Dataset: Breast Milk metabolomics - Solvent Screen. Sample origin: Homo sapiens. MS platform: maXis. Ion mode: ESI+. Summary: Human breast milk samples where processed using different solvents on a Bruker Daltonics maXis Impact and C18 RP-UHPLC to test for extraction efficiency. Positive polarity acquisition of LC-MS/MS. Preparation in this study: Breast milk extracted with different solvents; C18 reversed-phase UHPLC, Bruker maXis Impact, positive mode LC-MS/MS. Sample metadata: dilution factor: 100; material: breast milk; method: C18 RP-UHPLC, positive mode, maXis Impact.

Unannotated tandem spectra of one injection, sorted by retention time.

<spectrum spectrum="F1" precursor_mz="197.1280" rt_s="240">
<mz>174.974 156.961 138.951 134.943 132.984 98.076 154.950 140.961 176.976 132.033 171.988 192.983 129.889 116.933</mz>
<intensity>100.00 71.73 34.77 25.05 13.60 13.13 13.13 12.99 11.90 11.13 10.97 10.66 10.20 10.05</intensity>
</spectrum>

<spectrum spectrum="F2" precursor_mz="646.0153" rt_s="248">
<mz>644.008 535.838 438.026 144.060 163.988 124.086 556.229 477.836 458.802 448.312 478.745 489.293 185.088 478.928</mz>
<intensity>100.00 13.62 11.82 10.41 9.64 9.51 9.25 9.12 8.87 8.61 8.61 8.61 8.36 8.23</intensity>
</spectrum>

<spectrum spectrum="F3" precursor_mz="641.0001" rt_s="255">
<mz>602.026 474.839 478.828 511.764 505.796 526.958 300.098 388.866 164.100 290.971 418.430 500.259 553.265 462.762</mz>
<intensity>100.00 98.54 71.09 61.47 54.83 54.05 53.32 53.32 51.12 51.12 51.12 51.12 50.39 48.88</intensity>
</spectrum>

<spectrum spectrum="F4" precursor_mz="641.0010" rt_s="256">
<mz>602.024 453.931 541.027 490.072 603.010 546.418 377.094 336.878 390.859 477.346 524.797 469.500 444.785 496.438</mz>
<intensity>100.00 42.14 40.11 39.09 38.57 38.06 37.06 35.52 35.52 35.03 35.03 34.52 34.01 33.50</intensity>
</spectrum>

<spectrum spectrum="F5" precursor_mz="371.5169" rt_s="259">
<mz>288.990 247.933 297.987 167.998 333.946 353.956 243.943 226.008 229.919 314.886 341.248 298.894 288.342 311.960</mz>
<intensity>100.00 68.75 59.38 57.28 55.71 54.69 46.36 44.26 42.70 42.70 42.19 41.14 39.58 39.58</intensity>
</spectrum>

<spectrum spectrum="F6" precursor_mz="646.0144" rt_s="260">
<mz>644.008 455.865 455.288 413.840 425.929 456.803 484.893 324.885 415.176 485.397 505.859 536.814 598.780 359.890</mz>
<intensity>100.00 10.90 10.03 9.77 9.77 9.65 9.65 9.15 8.65 8.52 8.52 8.40 8.27 7.89</intensity>
</spectrum>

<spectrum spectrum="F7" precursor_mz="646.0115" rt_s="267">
<mz>644.009 646.018 114.090 503.349 627.724 387.841 405.147 513.272 593.911 428.785 461.770 499.379 167.073 366.858</mz>
<intensity>100.00 17.27 9.80 9.28 9.28 8.89 8.50 8.37 8.12 7.99 7.99 7.99 7.86 7.86</intensity>
</spectrum>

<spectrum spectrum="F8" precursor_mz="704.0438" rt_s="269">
<mz>644.010 645.005 602.024 644.113 421.861 582.004 456.765 581.411 422.359 457.326 490.750 84.911 87.051 491.869</mz>
<intensity>100.00 35.69 12.62 11.32 9.69 9.03 8.49 8.38 8.27 8.05 8.05 7.94 7.94 7.84</intensity>
</spectrum>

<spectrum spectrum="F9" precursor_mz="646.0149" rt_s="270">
<mz>644.009 439.925 451.470 393.919 439.337 538.750 312.880 272.945 362.353 378.381 384.168 400.344 374.328 568.769</mz>
<intensity>100.00 12.12 12.12 11.96 11.96 11.00 10.69 10.37 10.21 10.05 10.05 10.05 9.57 9.57</intensity>
</spectrum>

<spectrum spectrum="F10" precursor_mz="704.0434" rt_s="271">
<mz>644.008 645.013 602.022 568.784 563.269 398.886 542.832 477.815 642.370 302.064 395.854 424.978 623.050 464.787</mz>
<intensity>100.00 17.97 12.05 11.72 8.87 8.22 8.00 7.89 7.78 7.67 7.56 7.56 7.56 7.45</intensity>
</spectrum>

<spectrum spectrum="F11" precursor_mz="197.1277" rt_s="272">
<mz>174.973 138.950 156.966 116.937 176.981 136.930 157.961 140.957 170.966 175.972 109.011 155.009 122.950 160.029</mz>
<intensity>100.00 48.44 43.14 25.95 22.12 21.02 20.47 19.92 17.37 17.19 15.91 15.17 14.26 13.34</intensity>
</spectrum>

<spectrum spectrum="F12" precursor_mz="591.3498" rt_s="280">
<mz>278.191 233.132 279.193 117.069 280.193 105.068 120.080 489.297 234.136 313.208 84.082 145.850 192.087 64.976</mz>
<intensity>100.00 19.08 16.11 5.26 4.54 3.87 3.31 3.01 2.85 2.82 2.78 2.74 2.74 2.59</intensity>
</spectrum>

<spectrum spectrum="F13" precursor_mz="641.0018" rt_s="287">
<mz>434.741 298.224 531.059 420.331 258.143 487.808 421.792 460.703 125.993 290.920 162.080 474.786 548.453 554.767</mz>
<intensity>100.00 86.52 85.60 81.74 76.90 74.02 71.14 71.14 70.21 70.21 69.24 69.24 68.26 68.26</intensity>
</spectrum>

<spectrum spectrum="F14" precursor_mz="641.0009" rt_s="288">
<mz>602.019 622.038 445.836 515.047 379.425 435.405 473.094 458.814 544.347 528.437 254.937 387.960 581.507 548.143</mz>
<intensity>100.00 57.08 53.81 46.19 43.48 43.48 43.48 42.94 41.31 40.77 39.67 38.60 38.60 38.04</intensity>
</spectrum>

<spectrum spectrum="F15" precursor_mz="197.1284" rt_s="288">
<mz>174.973 156.963 138.950 175.972 192.985 98.058 44.993 76.930 125.080 124.121 179.964 181.062 154.941 172.961</mz>
<intensity>100.00 39.92 32.01 27.39 20.95 15.42 11.99 10.14 9.62 9.09 9.09 9.09 8.96 8.83</intensity>
</spectrum>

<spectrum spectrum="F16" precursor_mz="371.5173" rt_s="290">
<mz>269.934 311.947 289.981 229.922 282.148 212.915 270.102 247.929 274.944 285.948 339.869 293.864 308.991 337.962</mz>
<intensity>100.00 99.27 93.41 68.60 67.14 62.79 59.13 58.40 58.40 58.40 58.40 57.67 57.67 56.20</intensity>
</spectrum>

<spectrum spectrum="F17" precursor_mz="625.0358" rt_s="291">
<mz>622.028 623.031 540.006 477.990 558.015 541.006 455.986 393.973 475.995 415.973 413.976 331.955 559.020 289.944</mz>
<intensity>100.00 37.21 14.81 6.65 6.23 6.02 5.05 4.93 4.72 4.14 4.10 2.55 2.22 2.10</intensity>
</spectrum>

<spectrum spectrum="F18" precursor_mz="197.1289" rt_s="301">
<mz>174.972 156.961 138.952 176.979 140.955 158.972 176.002 83.099 139.950 98.062 121.075 192.983 120.939 176.929</mz>
<intensity>100.00 67.24 45.63 22.89 16.05 16.05 12.24 11.77 10.49 10.33 9.86 9.38 9.06 8.91</intensity>
</spectrum>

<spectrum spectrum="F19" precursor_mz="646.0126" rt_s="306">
<mz>644.012 483.100 477.836 390.352 501.798 557.289 302.071 433.821 456.293 473.812 258.089 511.719 554.809 368.867</mz>
<intensity>100.00 11.27 11.00 10.87 9.80 9.26 8.99 8.72 8.72 8.72 8.45 8.19 8.19 8.06</intensity>
</spectrum>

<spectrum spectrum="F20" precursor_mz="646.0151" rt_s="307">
<mz>644.007 622.019 417.820 306.875 378.125 397.002 542.281 484.276 527.108 418.332 426.832 457.326 371.341 368.882</mz>
<intensity>100.00 12.51 11.13 10.49 10.49 10.11 9.61 9.48 9.36 9.23 8.98 8.59 8.47 8.34</intensity>
</spectrum>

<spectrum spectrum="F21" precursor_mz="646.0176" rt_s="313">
<mz>644.005 464.782 523.737 439.929 156.105 544.770 341.862 643.505 214.163 489.434 505.796 388.948 343.897 410.825</mz>
<intensity>100.00 13.46 13.46 10.98 10.83 10.83 10.69 10.54 10.25 10.25 10.25 9.66 9.52 9.52</intensity>
</spectrum>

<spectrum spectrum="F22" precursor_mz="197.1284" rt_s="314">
<mz>174.973 156.963 158.968 138.952 157.971 116.931 115.075 163.012 170.964 112.026 184.005 135.946 148.981 83.927</mz>
<intensity>100.00 50.93 17.03 15.52 13.49 12.99 10.60 9.58 9.08 8.45 8.45 8.20 8.20 8.07</intensity>
</spectrum>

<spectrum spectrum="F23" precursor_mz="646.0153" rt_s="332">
<mz>644.013 553.770 554.308 536.538 446.336 446.865 561.949 521.817 207.138 409.778 477.915 500.330 346.912 177.008</mz>
<intensity>100.00 17.30 17.30 16.04 14.17 14.17 14.17 13.75 13.54 13.33 13.33 13.33 12.92 12.71</intensity>
</spectrum>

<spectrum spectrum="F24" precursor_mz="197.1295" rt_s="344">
<mz>174.974 156.962 138.951 176.966 157.960 100.077 153.974 140.994 154.016 122.946 172.969 52.019 151.006 140.954</mz>
<intensity>100.00 44.46 37.50 15.89 12.85 12.50 12.32 11.96 11.79 11.43 11.43 11.25 11.07 10.89</intensity>
</spectrum>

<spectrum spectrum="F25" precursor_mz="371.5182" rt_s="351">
<mz>268.263 308.999 229.921 313.947 120.975 288.984 289.984 215.923 308.905 247.936 287.955 107.972 276.988 269.274</mz>
<intensity>100.00 22.18 15.39 14.66 14.31 13.33 12.73 12.37 12.37 12.00 11.76 11.52 11.27 10.67</intensity>
</spectrum>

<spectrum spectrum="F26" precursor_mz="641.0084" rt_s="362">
<mz>552.859 232.103 89.997 389.795 425.868 438.829 528.936 425.827 489.812 413.840 501.327 439.805 457.326 573.059</mz>
<intensity>100.00 87.50 85.21 81.84 77.29 76.12 75.00 72.71 70.46 68.16 68.16 67.04 67.04 67.04</intensity>
</spectrum>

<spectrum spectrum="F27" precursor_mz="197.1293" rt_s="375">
<mz>174.973 156.961 138.955 192.985 152.948 116.931 118.917 179.064 110.978 118.932 151.946 175.971 126.020 150.111</mz>
<intensity>100.00 56.05 25.24 17.77 16.35 14.92 14.76 13.49 12.85 12.54 12.06 11.11 10.79 10.47</intensity>
</spectrum>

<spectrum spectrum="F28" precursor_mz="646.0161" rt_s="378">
<mz>644.009 195.994 544.501 510.243 448.821 381.360 586.297 505.926 432.659 505.287 565.073 284.092 633.379 266.946</mz>
<intensity>100.00 14.49 14.31 13.94 13.76 13.39 13.21 13.02 12.84 12.66 12.48 12.29 12.11 11.93</intensity>
</spectrum>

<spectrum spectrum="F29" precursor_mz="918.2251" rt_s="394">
<mz>297.203 644.011 298.209 645.011 295.221 301.146 633.504 601.425 310.974 402.854 299.212 756.367 380.387 571.694</mz>
<intensity>100.00 36.38 22.19 15.87 6.87 6.48 6.41 5.72 5.65 5.42 5.26 5.19 4.96 4.96</intensity>
</spectrum>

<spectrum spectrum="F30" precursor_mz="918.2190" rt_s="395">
<mz>297.202 644.011 645.009 298.209 301.136 663.367 319.152 716.208 790.145 765.530 514.764 299.212 460.848 644.100</mz>
<intensity>100.00 69.53 20.85 17.75 13.51 13.02 11.57 11.57 11.40 10.58 10.10 9.94 9.77 9.77</intensity>
</spectrum>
